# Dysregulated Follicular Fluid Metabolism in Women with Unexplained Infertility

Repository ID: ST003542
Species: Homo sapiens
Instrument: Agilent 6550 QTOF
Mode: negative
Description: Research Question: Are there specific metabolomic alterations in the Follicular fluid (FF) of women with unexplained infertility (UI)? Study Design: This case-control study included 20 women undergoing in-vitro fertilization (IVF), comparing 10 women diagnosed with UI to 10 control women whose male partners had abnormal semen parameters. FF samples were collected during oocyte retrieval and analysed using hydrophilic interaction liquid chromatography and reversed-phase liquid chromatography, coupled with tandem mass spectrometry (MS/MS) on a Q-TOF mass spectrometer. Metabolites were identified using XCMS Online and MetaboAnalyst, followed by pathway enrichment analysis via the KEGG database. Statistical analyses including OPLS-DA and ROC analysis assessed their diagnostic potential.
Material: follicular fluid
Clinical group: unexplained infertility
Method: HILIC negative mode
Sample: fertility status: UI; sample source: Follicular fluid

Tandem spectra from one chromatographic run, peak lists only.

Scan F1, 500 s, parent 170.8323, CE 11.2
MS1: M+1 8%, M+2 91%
170.8336,100 106.9813,48 140.8955,29 106.9609,28 151.0030,19 137.9964,14 143.0242,14 163.0373,13
135.9904,12

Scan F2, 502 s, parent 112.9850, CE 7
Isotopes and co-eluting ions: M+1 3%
113.0113,100

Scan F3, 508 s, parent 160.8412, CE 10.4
160.8362,100 161.2089,5

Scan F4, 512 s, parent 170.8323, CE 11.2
106.9804,100 143.9957,92 136.0078,45 116.0373,44

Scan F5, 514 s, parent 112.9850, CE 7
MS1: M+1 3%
112.9842,100

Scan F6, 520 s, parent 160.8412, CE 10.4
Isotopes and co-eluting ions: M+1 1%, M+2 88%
160.8375,100 142.9616,41 119.0536,23 140.9948,16

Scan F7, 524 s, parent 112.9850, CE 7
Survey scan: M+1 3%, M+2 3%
112.9858,100 112.9721,63 113.2412,29

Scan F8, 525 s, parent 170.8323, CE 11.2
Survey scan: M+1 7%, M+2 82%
170.8339,100 115.0202,10

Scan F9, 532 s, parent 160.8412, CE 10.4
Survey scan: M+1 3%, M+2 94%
160.8407,100 119.0134,26 118.0300,11 118.0153,10

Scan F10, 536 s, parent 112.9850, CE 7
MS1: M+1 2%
112.9831,100

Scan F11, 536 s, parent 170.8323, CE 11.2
170.8324,100 118.9929,49 144.0458,19 134.8601,17 136.8619,14

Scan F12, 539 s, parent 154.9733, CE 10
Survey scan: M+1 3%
112.9861,100 137.0004,68

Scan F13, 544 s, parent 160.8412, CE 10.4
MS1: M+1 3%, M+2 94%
142.9800,100 160.8451,93 118.0300,37 149.0108,21 116.9865,13

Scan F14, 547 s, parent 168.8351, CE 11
168.8339,100 134.8484,34 134.8573,29 125.0231,16 141.9971,16 120.9876,14

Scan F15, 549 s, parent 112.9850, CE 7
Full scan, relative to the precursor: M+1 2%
112.9858,100 112.9736,45

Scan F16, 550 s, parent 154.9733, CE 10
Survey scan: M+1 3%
112.9379,100 112.9796,87 109.9566,54

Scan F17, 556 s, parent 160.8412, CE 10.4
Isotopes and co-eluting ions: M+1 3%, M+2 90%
160.8412,100 116.9129,12

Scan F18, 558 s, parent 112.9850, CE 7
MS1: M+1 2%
112.9783,100

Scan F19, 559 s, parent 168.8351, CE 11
168.8331,100 104.9969,42 132.8670,41 125.0099,33 134.8634,29 134.8379,27 112.9873,21 144.0250,16
127.1383,13 112.9968,7

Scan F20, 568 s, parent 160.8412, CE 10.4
118.0301,100 119.0156,60 118.0584,12

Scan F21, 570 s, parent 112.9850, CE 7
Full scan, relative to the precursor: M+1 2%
112.9810,100 113.4377,10

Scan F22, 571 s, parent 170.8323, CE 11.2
170.8338,100 136.8371,45 134.8646,44 154.9483,37 126.9460,31 104.9963,28 126.0309,21 102.9836,15

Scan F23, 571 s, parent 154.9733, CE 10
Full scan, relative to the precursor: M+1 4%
112.9598,100 113.9775,96 112.9857,81 102.0355,68

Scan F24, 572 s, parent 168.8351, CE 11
168.8353,100 112.9858,74 132.8629,46 134.8663,22 113.0116,20 104.9933,17 130.9952,17

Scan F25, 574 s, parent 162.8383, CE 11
162.8385,100 137.0085,17 102.6978,6

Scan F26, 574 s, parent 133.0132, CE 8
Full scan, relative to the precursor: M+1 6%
133.0124,100 115.0014,82 114.9856,44 115.9877,26 117.0035,20

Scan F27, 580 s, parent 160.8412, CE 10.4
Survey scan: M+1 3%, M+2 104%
160.8408,100 118.0321,63 142.9777,43 114.9857,33 118.0679,6

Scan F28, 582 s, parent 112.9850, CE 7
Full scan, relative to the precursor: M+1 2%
112.9811,100

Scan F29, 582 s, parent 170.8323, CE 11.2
134.8641,100 170.8339,100 120.9885,54 101.0075,53 112.9819,46 145.0380,14 137.0045,11

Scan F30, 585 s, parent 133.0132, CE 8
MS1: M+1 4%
116.0037,100 115.0011,78

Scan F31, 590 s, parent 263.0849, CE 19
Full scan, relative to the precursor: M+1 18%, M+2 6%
263.0823,100 133.0309,81 146.0326,71 173.0489,62 105.0321,59 172.0417,58 133.0155,56 208.0163,54
104.0253,46 244.9760,44 120.0464,42 187.0967,42 113.0042,41 126.9736,39 118.0118,39 129.0420,38
206.0266,38 163.0300,37

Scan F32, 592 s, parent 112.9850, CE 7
103.3658,100 105.5256,41

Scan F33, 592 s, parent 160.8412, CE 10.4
160.8409,100 133.0395,30 143.8871,24 114.9933,9

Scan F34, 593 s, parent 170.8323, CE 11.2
170.8327,100 134.8591,83 119.0156,55 145.9999,49 130.0761,47 136.8394,40 138.0913,24

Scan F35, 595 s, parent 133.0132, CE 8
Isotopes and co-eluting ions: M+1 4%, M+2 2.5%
114.9945,100 133.0154,75 100.9205,9

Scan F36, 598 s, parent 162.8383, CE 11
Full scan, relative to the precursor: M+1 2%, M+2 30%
162.8377,100 150.1571,34 114.9946,25 142.9958,20 119.0004,17 146.9945,8 117.9921,4

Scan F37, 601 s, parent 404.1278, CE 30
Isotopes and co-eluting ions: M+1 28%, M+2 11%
263.0851,100 206.0231,91 263.0432,31 207.0325,25 133.0269,22 160.0653,22 172.0426,21 162.0570,20
229.0934,18 264.0870,17 188.0636,17 173.0441,15 164.0281,15 264.0684,15 133.0052,14 145.0298,13
214.0771,13 270.1007,12

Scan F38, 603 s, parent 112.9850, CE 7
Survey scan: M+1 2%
112.9678,100

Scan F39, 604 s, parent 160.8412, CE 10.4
160.8416,100 120.0511,19 133.0259,15 119.0120,9 118.0300,6

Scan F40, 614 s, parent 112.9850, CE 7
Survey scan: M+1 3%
112.9869,100 104.7259,14

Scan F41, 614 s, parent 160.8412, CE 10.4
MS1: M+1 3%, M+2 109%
160.8412,100 118.0303,57 118.0063,15 118.9852,12 140.9906,11

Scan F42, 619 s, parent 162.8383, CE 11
162.8409,100 116.9958,64 119.0119,47 120.9263,25 137.0983,24 130.0920,12

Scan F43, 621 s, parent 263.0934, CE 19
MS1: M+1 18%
145.0613,100 127.0489,33 128.0355,20 145.0341,17 146.0541,13 146.0635,11 109.0334,10 172.0373,9
194.0819,8 205.9829,7 128.0147,7 136.9849,6 128.0515,6 206.0213,6 135.0351,5 133.0244,5
180.0299,5 100.9832,4

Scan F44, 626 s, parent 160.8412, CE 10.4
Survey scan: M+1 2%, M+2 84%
160.8411,100 118.0187,29 119.0478,27 144.8912,5

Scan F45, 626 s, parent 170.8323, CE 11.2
134.8666,100 170.8348,85 134.8530,59 129.0346,38 136.8598,38 104.9956,36 144.0403,20 136.8317,19
142.9905,18 101.0005,5

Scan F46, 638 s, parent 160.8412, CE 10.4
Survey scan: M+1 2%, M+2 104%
160.8438,100 118.0113,41 118.0309,23 144.9919,21 119.0156,16 116.9928,10 147.0703,6 131.0230,6

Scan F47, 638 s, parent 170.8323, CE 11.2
170.8340,100 136.8624,56 154.9950,39 130.9674,36 131.0827,29 104.9972,19 130.0525,16 100.0150,12
144.0668,11 129.0259,11 136.9071,7

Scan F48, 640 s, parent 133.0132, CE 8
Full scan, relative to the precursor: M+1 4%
115.0044,100 104.9862,26 116.0060,3

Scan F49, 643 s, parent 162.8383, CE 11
162.8379,100 162.8041,44 162.9406,5

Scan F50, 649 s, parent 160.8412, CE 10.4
160.8388,100 119.0147,53 118.0304,50 116.9824,22 119.0493,14 118.9784,13 102.9936,9

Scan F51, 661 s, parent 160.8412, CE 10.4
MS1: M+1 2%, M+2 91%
160.8439,100 118.0249,96 118.0076,78 135.0394,26 146.0209,12

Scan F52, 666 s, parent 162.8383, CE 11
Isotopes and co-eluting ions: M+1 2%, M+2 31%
119.0121,100 116.9915,61 118.0319,60

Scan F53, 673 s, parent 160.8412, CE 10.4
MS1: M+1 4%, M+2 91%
160.8408,100 118.0286,71 113.0375,45 118.9723,36 145.8905,34 140.9699,34 116.9732,28 120.0549,23
120.9938,21 119.0384,20 141.9893,15 118.9890,8 115.0007,6

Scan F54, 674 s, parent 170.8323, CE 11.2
170.8329,100 134.8652,93 104.9912,83 136.8589,72 152.9729,70 142.9941,59 102.9978,50 132.9672,34
134.8492,24

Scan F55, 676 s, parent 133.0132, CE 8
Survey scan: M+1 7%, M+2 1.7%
114.9924,100 133.0161,96 105.0227,21 120.0129,12

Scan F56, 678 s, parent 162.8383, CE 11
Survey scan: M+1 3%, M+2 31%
162.8376,100 119.0396,56 121.0250,50 119.0509,42 145.8863,37 149.0027,33 104.0118,26 114.9968,25
125.0037,16 125.9749,15

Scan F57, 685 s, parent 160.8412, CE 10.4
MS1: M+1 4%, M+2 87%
119.0093,100 142.9476,91 118.0301,91 118.0224,83 148.0222,78 160.8385,76 142.9740,53 133.0174,41
119.0507,34

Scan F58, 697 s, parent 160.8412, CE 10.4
118.0317,100 108.0083,66 140.9824,61 133.0075,58 160.8376,49 119.0137,41 143.0031,27 120.0176,21
142.9821,10

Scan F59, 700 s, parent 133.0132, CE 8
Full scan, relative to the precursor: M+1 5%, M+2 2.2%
133.0151,100 115.0011,80 117.0047,24 119.0372,20

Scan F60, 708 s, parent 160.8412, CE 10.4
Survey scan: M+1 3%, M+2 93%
160.8417,100 141.9973,39 118.0118,26 119.0279,21 142.9613,20 119.0079,18 114.9978,16 140.9989,11
142.9891,5 119.9367,5

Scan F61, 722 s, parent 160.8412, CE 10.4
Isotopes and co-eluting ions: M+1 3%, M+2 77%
142.9949,100 114.9970,55 145.8821,12

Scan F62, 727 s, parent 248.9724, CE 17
248.9734,100 228.9894,10 231.0033,9 134.9630,8 120.0095,7 180.9843,6 184.9690,6 210.9791,6
144.9707,6 112.9321,6 134.9740,6 116.9918,5 202.9833,5 162.9941,4 190.9937,3 120.9914,3
122.0361,3 234.9402,3

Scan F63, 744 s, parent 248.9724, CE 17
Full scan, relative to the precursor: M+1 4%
248.9721,100 178.9835,8 210.9958,5 107.0126,5 190.0188,5 231.0072,5 228.9865,4 190.9940,4
142.9835,4 167.0149,4 160.9825,4 220.9732,4 160.9997,4 179.1085,4 200.9909,3 218.0313,3
184.9922,3 190.9609,3

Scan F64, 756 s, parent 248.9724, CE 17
248.9718,100 118.9665,9 114.0423,9 132.9896,7 116.9786,7 208.9870,7 228.9876,6 102.0566,6
125.0231,6 177.1281,6 207.0336,6 146.0049,6 138.9716,5 123.0029,4 132.9652,4 230.9651,3
185.0023,3 231.0078,3

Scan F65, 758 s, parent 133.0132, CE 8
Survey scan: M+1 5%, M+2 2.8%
114.9972,100 133.0152,61 104.9935,26 104.9804,21 101.9259,14 117.0070,5 109.1474,4

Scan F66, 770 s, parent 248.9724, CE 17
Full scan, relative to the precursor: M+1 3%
248.9710,100 230.9930,14 120.9896,8 120.9613,6 194.9603,4 228.9916,4 145.0612,3 162.8384,3
231.9977,3 119.0180,3 206.9888,3 180.9703,3 145.0212,3 165.0005,3 190.9900,3 122.9949,3
118.9966,3 127.8696,3

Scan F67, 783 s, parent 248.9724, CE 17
248.9720,100 190.9899,12 230.9811,8 116.9963,6 131.0402,6 170.9439,6 173.9848,6 231.8399,5
163.0038,4 183.0089,4 152.9898,4 230.9495,4 189.9508,4 154.9422,4 156.9910,4 175.0379,4
211.0013,3 145.0380,3

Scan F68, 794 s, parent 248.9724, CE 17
248.9722,100 144.0463,24 146.9856,10 144.0311,7 118.0643,7 228.9878,6 128.0433,6 104.9936,6
162.8386,6 188.9688,6 160.0114,5 116.9966,5 164.9928,5 211.0159,4 137.0617,4 180.9939,4
163.0000,4 188.9860,3

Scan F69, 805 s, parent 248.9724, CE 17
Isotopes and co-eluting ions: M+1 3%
248.9722,100 208.9634,9 228.9855,9 147.0058,8 135.0108,8 144.0197,7 104.9970,7 231.0029,6
190.9924,6 176.0037,6 166.9750,5 229.0219,5 125.0676,5 180.0860,5 150.9769,5 144.0447,4
180.9937,4 188.9683,4

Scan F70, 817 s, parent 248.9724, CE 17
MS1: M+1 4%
248.9720,100 230.9880,12 208.9720,9 160.9864,7 128.0472,7 144.0413,6 104.9933,6 188.9817,6
142.9908,6 173.9182,6 102.9922,6 118.0643,6 211.9921,5 219.8258,5 173.0391,5 147.0071,4
168.9917,4 163.0063,4

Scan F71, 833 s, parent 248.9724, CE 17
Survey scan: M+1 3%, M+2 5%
248.9685,100 116.9973,15 120.9686,8 175.0478,8 142.9915,8 188.9759,8 207.0786,7 181.9815,7
147.0072,7 193.0837,7 186.9966,4 144.0416,4 192.9525,4 231.0073,4 211.0016,3 136.9964,3
146.9623,3 162.8403,2

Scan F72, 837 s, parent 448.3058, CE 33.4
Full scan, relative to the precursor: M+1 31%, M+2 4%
448.3056,100 386.3026,16 268.9160,9 386.2729,9 301.9934,6 107.0234,5 364.0400,5 319.1124,5
322.9866,5 387.3182,5 388.3078,4 331.2046,4 223.9596,4 431.2762,4 386.2417,4 384.2804,4
193.0695,4 305.9703,4

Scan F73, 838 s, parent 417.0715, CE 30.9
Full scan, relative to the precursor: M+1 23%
329.0915,100 330.0961,31 329.0454,26 107.0369,17 300.0910,13 107.0229,10 210.0515,8 209.0501,8
106.0281,7 330.0423,6 294.9866,6 166.9568,4 154.9906,4 331.0400,4 118.9969,4 299.0798,4
300.0372,4 223.0282,4

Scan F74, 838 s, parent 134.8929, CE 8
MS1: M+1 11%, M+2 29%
134.8921,100 100.9283,19 100.0299,3
